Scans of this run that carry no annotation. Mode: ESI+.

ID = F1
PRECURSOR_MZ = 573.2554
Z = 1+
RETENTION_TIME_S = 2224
#m/z|intensité
102.0925|24
253.1023|25
270.2815|17
271.1156|47
272.1230|14
325.1293|35
343.1371|319
344.1411|50
485.2024|16
501.2298|138
502.2364|29
573.2553|999

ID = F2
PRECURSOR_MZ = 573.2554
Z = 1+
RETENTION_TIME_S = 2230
#m/z|intensité
102.0922|14
253.1082|14
270.2810|19
271.1195|44
325.1286|25
343.1381|254
344.1448|30
345.1490|9
457.2124|10
485.2013|17
501.2307|144
502.2343|38
573.2557|999

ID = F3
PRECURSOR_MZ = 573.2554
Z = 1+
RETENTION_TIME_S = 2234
#m/z|intensité
102.0926|18
270.2838|11
271.1142|39
272.1137|17
325.1259|19
343.1380|292
344.1411|50
485.1980|30
501.2325|123
502.2432|22
573.2552|999

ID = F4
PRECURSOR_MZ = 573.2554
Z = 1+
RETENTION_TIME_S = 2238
#m/z|intensité
253.1121|17
270.2731|11
271.1183|36
289.1173|12
325.1254|17
343.1390|335
344.1422|53
485.2055|36
501.2323|124
502.2363|47
573.2551|999

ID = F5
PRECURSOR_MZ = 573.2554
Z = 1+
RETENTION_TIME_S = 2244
#m/z|intensité
253.1024|27
270.2776|16
271.1165|37
325.1310|18
334.9107|9
343.1388|274
344.1410|54
345.1398|10
360.3075|9
431.0980|9
485.2028|20
501.2343|96
502.2322|54
573.2567|999

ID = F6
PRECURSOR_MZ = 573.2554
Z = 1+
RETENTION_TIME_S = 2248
#m/z|intensité
253.1038|16
271.1136|86
325.1336|27
343.1371|306
344.1359|53
345.1465|14
457.2072|11
470.2794|20
478.1692|12
485.2050|21
486.2153|11
501.2305|110
502.2403|48
573.2555|999

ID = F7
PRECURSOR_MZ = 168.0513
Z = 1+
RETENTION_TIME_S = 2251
#m/z|intensité
109.5676|55
117.0809|61
124.9525|999
130.6414|57
133.7955|56
141.3503|100
161.2556|93

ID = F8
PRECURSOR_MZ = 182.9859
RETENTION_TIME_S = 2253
#m/z|intensité
100.8947|470
100.9367|111
101.9323|472
102.8930|360
102.9324|395
103.0133|999
104.0082|443
104.9529|104
106.9835|710
107.0517|390
108.9945|135
123.0151|178
164.9330|161
172.8777|386

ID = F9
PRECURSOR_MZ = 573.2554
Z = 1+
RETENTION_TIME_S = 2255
#m/z|intensité
176.9631|23
253.1013|17
271.1200|43
325.1280|33
326.1331|16
343.1378|342
344.1435|40
345.1483|20
360.3208|22
360.7973|18
485.2006|23
501.2294|176
502.2452|48
573.2556|999

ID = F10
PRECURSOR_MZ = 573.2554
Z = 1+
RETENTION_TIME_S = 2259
#m/z|intensité
161.0106|19
211.0950|17
236.9073|19
271.1105|54
325.1296|59
343.1361|316
344.1447|50
345.1481|31
360.3027|24
501.2399|134
502.2319|55
503.2458|37
516.2748|16
573.2559|999

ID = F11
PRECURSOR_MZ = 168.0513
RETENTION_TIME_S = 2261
#m/z|intensité
100.9603|316
100.9995|186
103.0171|999
103.1418|65
104.0099|225
106.9648|72
111.0827|108
119.9779|72
165.0174|65

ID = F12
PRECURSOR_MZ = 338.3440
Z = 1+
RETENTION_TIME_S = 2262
#m/z|intensité
100.0770|173
100.9334|999
102.9520|179
107.0830|248
111.0820|202
121.0993|180
124.9551|199
144.9605|176
152.9539|359
168.9505|175
174.9500|262
178.9601|209
194.8792|239
200.9269|378

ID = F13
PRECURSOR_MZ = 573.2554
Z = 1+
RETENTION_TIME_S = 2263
#m/z|intensité
271.1088|18
279.9856|20
322.6931|24
336.8677|20
343.1403|342
344.1427|34
376.1630|42
383.8241|21
402.8174|28
410.7818|31
485.1960|47
501.2322|118
502.2300|50
573.2529|999

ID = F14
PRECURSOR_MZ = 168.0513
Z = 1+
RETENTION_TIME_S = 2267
#m/z|intensité
102.0156|113
104.0059|999
104.9506|241
104.9774|87
105.9995|186
113.9626|290
124.9534|107
132.8722|86
141.1123|94
149.0332|112
165.9058|122

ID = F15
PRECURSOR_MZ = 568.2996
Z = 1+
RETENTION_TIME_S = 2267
#m/z|intensité
100.0477|999
101.0482|187
111.0410|203
112.0392|153
115.0422|132
125.0957|133
237.0984|123
270.2888|198
271.2852|260
292.9338|144
354.9027|140
381.8365|129
413.2574|193
490.4869|157

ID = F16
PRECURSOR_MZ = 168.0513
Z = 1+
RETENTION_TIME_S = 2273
#m/z|intensité
106.9831|391
108.9556|999
124.9568|190
127.8658|887
128.9585|324
133.0261|564
133.1081|95
134.8933|302
135.1255|183
143.9693|190
148.1307|153
153.8659|117

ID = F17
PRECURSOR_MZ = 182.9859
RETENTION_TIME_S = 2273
#m/z|intensité
100.9284|423
101.9004|448
103.0111|417
103.9597|369
104.0147|999
106.9673|685
106.9951|362
112.0303|398
122.9511|421
123.0173|813
126.9685|253
138.9059|338
158.9813|262
164.9206|570

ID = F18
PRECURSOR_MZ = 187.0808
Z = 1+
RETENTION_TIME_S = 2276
#m/z|intensité
100.9532|999
101.9635|370
102.9625|653
103.9576|288
104.9535|246
106.9675|136
108.9589|346
112.9698|160
115.0323|220
122.9494|350
124.9565|893
127.9212|231
134.9139|308
144.9288|245

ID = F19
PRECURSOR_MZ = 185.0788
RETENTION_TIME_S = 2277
#m/z|intensité
100.9584|999
102.9328|103
102.9585|104
103.9596|258
104.0184|67
104.9233|82
104.9579|101
106.9653|234
107.0511|310
107.0854|79
116.9160|182
120.0852|88
120.9514|168
156.0806|203

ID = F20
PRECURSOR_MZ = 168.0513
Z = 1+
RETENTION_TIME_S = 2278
#m/z|intensité
102.9537|457
104.9528|999
105.0297|541
124.9544|393
127.0234|168
132.9547|225
145.8781|85

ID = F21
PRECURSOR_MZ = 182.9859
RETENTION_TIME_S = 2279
#m/z|intensité
100.8951|431
100.9308|835
103.0130|474
103.0480|619
104.0145|427
104.9525|933
105.0198|999
106.0042|938
106.9907|369
114.9554|308
120.0503|350
124.9565|672
156.0804|404
164.9256|222

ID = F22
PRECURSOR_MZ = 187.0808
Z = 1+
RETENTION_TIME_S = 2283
#m/z|intensité
100.9312|394
100.9565|999
101.0235|92
101.9554|101
101.9916|189
103.9570|203
104.9248|179
124.9599|525
134.9607|78
141.9111|91
143.9357|138
152.9156|217
152.9504|224
162.9138|104

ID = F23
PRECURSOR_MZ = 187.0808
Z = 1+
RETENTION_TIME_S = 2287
#m/z|intensité
100.9561|999
101.0305|97
102.9497|74
103.9496|371
104.9679|192
106.0063|128
106.9667|153
115.0341|156
117.0708|99
118.9167|243
119.9222|242
130.9487|138
170.8853|147
182.9118|70

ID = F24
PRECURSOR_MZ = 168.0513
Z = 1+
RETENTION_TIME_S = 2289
#m/z|intensité
101.0746|140
103.0091|804
104.9386|999
118.9518|126
122.9563|195
134.1714|135
144.9275|307
146.9097|149
148.1806|142
153.0361|138

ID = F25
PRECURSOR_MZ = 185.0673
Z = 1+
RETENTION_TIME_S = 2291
#m/z|intensité
100.9552|999
101.0807|56
101.9545|332
102.8918|170
102.9304|202
102.9536|111
123.9341|304
124.9556|172
125.0203|56
126.9785|76
130.9648|405
140.1767|57
141.0442|61
158.0562|156

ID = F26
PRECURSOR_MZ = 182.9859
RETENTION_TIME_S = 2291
#m/z|intensité
100.9316|727
101.0197|218
102.9439|419
103.0121|999
104.0079|309
104.8971|225
106.9695|52
106.9943|94
116.9698|199
120.9524|398
123.0169|58
124.9558|132
125.1670|71
161.9321|115

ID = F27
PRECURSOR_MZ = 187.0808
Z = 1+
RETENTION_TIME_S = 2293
#m/z|intensité
100.9560|999
101.0166|96
101.0804|46
101.9596|54
102.9553|136
105.0222|248
113.0890|93
124.9580|575
128.9403|126
130.9625|98
140.9349|139
144.8725|89
153.1133|40
166.9355|71

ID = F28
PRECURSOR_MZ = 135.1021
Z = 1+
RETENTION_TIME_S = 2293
#m/z|intensité
101.0162|999
103.9372|154
104.9518|310
120.0802|413
125.9128|96

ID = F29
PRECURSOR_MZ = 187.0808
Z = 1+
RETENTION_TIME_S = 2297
#m/z|intensité
100.9578|901
101.9552|112
102.9569|209
103.9552|110
104.0077|999
104.9543|848
105.9289|143
120.9605|478
124.9592|916
131.9793|513
132.9583|220
145.9263|85
150.1831|122
159.9032|105

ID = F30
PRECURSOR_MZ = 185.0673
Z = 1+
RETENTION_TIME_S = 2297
#m/z|intensité
100.0157|35
100.9555|999
101.9536|45
102.8868|40
102.9572|566
103.8920|85
103.9600|83
118.0748|139
122.9309|88
124.9553|57
132.9118|31
149.1265|35
152.1383|30
159.0495|34

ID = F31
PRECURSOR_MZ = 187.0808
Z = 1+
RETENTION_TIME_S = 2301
#m/z|intensité
100.9582|999
102.9545|242
102.9957|185
103.1005|148
104.9620|561
105.9955|69
106.9649|454
108.0633|70
113.9805|260
122.9563|397
124.9567|510
130.9641|77
132.0808|183
147.0504|306

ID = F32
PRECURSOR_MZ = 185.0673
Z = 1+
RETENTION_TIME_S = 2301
#m/z|intensité
100.0352|190
100.9560|999
101.9611|597
101.9994|41
102.9591|342
105.0020|246
122.9564|505
124.0562|78
124.9497|130
128.9426|84
129.0150|146
134.9585|218
142.9328|129
174.8825|459

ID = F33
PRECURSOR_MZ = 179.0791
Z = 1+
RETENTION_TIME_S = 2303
#m/z|intensité
101.0185|557
102.0929|126
103.0132|999
103.9121|56
104.9396|164
106.0028|46
107.0469|73
113.9647|40
120.9714|152
121.0208|88
123.0142|132
133.0299|39
145.9379|59
160.9320|117

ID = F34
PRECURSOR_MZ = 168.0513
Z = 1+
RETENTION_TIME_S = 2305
#m/z|intensité
101.0161|154
104.9506|999
109.0170|150
115.0483|329
121.9537|178
122.9691|399
138.1731|110
139.9099|620
164.9346|305

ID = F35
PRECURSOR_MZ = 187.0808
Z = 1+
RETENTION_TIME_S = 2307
#m/z|intensité
100.9543|999
102.9492|75
104.9583|666
106.0082|611
106.9178|62
108.9645|569
119.8588|72
120.9415|207
126.9580|133
128.9648|488
129.0053|107
136.9014|122
142.9346|628
174.9876|61

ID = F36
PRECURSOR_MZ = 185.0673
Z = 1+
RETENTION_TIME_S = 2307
#m/z|intensité
100.9570|999
101.9384|180
102.9401|105
103.0072|93
104.9289|293
120.9563|327
122.9347|175
122.9582|140
123.9393|215
128.9587|183
130.9649|148
144.9358|119
167.8912|296
175.1939|66

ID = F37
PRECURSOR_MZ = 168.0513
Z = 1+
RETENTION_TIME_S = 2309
#m/z|intensité
100.9538|422
101.9583|512
102.9479|819
103.9708|287
106.9896|427
110.9579|143
112.9611|303
113.1191|130
119.8334|109
122.9608|999
144.9160|112
152.9780|974

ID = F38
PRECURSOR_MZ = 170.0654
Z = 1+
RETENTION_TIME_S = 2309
#m/z|intensité
103.0545|300
108.9607|999
121.1218|66
121.9376|128
138.0083|74
144.9313|288
155.0335|230
164.1598|62

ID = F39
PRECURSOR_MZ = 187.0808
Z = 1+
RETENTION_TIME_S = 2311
#m/z|intensité
100.9570|999
102.9518|284
103.8547|348
104.9672|240
105.9545|472
112.9651|191
118.9862|212
119.0257|151
120.9499|129
122.9505|377
140.0635|88
151.9014|174
158.9521|499
174.8824|496

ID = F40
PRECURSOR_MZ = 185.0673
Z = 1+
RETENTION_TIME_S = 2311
#m/z|intensité
100.9591|999
102.9564|944
106.0025|400
112.9697|572
116.9748|239
124.9542|448
128.9583|274
144.9275|362
149.9161|240
150.1394|82
152.1524|80

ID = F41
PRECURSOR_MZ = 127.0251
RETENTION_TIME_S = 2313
#m/z|intensité
100.9576|999

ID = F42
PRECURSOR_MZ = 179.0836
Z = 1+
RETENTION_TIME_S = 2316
#m/z|intensité
101.0175|999
102.0195|97
103.0132|851
104.9907|77
106.0013|55
108.9651|125
120.9620|213
122.9624|329
123.0214|85
130.9501|81
132.9274|56
138.0892|47
138.9544|74
150.9153|82

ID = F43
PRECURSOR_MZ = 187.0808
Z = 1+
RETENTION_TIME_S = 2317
#m/z|intensité
100.9569|999
102.0133|160
102.9495|139
103.9478|327
110.8957|57
115.0405|364
116.9674|262
119.9536|182
124.9543|70
151.0073|53

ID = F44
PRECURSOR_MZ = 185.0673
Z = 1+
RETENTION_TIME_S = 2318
#m/z|intensité
100.9559|999
102.9399|274
103.9641|296
104.8957|333
104.9325|162
105.9539|115
108.0086|243
110.9452|95
112.9643|240
120.9505|270
122.9433|596
123.9372|150
128.9614|115
130.9509|94

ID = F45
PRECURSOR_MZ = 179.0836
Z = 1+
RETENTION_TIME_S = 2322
#m/z|intensité
101.0188|859
102.9412|86
103.0147|999
104.0080|136
106.9854|66
117.0582|59
125.9546|58
132.9087|68
132.9678|41

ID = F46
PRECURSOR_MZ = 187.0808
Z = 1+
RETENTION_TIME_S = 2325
#m/z|intensité
100.9555|999
101.9597|240
102.9425|154
103.0517|160
104.9259|369
106.9503|180
122.9758|205
124.9540|281
126.9448|261
128.8750|286
130.9640|147
142.9400|411
161.9403|425
180.8667|341

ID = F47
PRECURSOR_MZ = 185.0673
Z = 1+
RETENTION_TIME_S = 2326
#m/z|intensité
100.0074|54
100.9579|999
101.9580|250
104.0489|54
106.9678|198
113.8563|68
123.9251|202
124.0180|69
124.9370|76
126.1592|56
128.9362|348
155.8945|69
163.8134|167
175.7960|95

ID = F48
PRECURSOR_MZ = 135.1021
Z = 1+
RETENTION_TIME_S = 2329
#m/z|intensité
100.8043|71
106.0645|999
107.0652|224
108.4559|71
109.4557|70
116.1713|64
122.0887|163
123.5976|64
127.4585|116
132.7073|109

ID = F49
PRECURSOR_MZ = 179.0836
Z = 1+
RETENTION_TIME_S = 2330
#m/z|intensité
100.9538|35
101.0188|473
102.0137|78
102.9523|137
103.0131|999
103.9599|88
106.0089|42
125.9382|89
129.9634|136
132.8984|60
132.9555|75

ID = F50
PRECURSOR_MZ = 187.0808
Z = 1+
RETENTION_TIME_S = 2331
#m/z|intensité
100.9576|999
101.9520|48
102.8845|122
103.9508|214
104.9554|145
105.0289|125
106.9512|81
115.0647|79
120.9609|250
122.9655|177
124.9637|89
162.9424|54
174.0935|72

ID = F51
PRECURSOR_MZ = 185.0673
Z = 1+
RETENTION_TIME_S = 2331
#m/z|intensité
100.0092|38
100.9543|999
101.9639|88
102.8944|39
102.9553|561
114.1313|98
114.9511|160
120.9557|123
122.9363|239
124.9527|296
142.9263|158
151.8561|39
161.9033|33
163.9204|120

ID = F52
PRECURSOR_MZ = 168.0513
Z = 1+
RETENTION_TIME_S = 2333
#m/z|intensité
100.9539|170
106.2083|68
111.4480|93
114.3449|69
116.2392|69
126.2661|75
134.3209|82
160.9155|999
161.0764|85
161.2532|70

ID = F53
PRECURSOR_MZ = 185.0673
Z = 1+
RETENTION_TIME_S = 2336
#m/z|intensité
100.9261|190
100.9572|999
101.0102|68
101.8819|62
102.9443|695
104.9326|93
111.9036|376
116.9186|580
124.9500|72
126.9343|349
128.9717|133
130.9555|445
132.9596|272
138.9057|121

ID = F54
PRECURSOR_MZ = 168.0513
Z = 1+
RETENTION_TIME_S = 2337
#m/z|intensité
100.9538|793
106.0191|397
110.9286|110
110.9692|999
122.9090|111
124.9515|419
134.8591|116
135.9114|117
160.9219|526

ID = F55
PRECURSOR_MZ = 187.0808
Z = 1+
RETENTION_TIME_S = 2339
#m/z|intensité
100.9561|999
101.9608|156
102.9242|110
104.9219|83
106.9653|207
116.9763|135
122.9482|619
132.9118|117
140.9336|286
145.0710|353
160.9225|817
178.1754|106
180.9034|195

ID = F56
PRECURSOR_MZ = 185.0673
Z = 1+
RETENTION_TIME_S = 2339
#m/z|intensité
100.9553|999
110.9465|281
110.9719|159
120.9525|167
121.0942|33
123.8817|88
124.9354|87
176.8877|113

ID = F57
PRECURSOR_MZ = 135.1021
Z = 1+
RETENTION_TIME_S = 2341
#m/z|intensité
103.0157|593
108.9698|128
120.0760|999
120.1410|112
132.9844|143

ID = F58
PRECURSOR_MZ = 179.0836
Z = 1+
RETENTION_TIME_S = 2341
#m/z|intensité
101.0176|999
102.0134|98
102.9612|73
103.0124|555
108.9076|66
124.9821|35
137.8990|110

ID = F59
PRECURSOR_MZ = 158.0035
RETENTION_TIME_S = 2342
#m/z|intensité
102.9576|210
104.9504|999
107.0139|71
111.8708|106
115.0534|514
117.0553|367
122.0876|88
124.9607|158
127.0214|957
127.0838|103
127.1557|69
151.9301|84

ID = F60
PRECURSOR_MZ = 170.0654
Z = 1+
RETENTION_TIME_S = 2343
#m/z|intensité
100.9524|428
102.9541|999
115.0467|529
149.0325|230
155.9624|188
164.1030|237
164.9231|963

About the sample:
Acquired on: 6530 QTOF/MS
Sample: run type: blank
Project: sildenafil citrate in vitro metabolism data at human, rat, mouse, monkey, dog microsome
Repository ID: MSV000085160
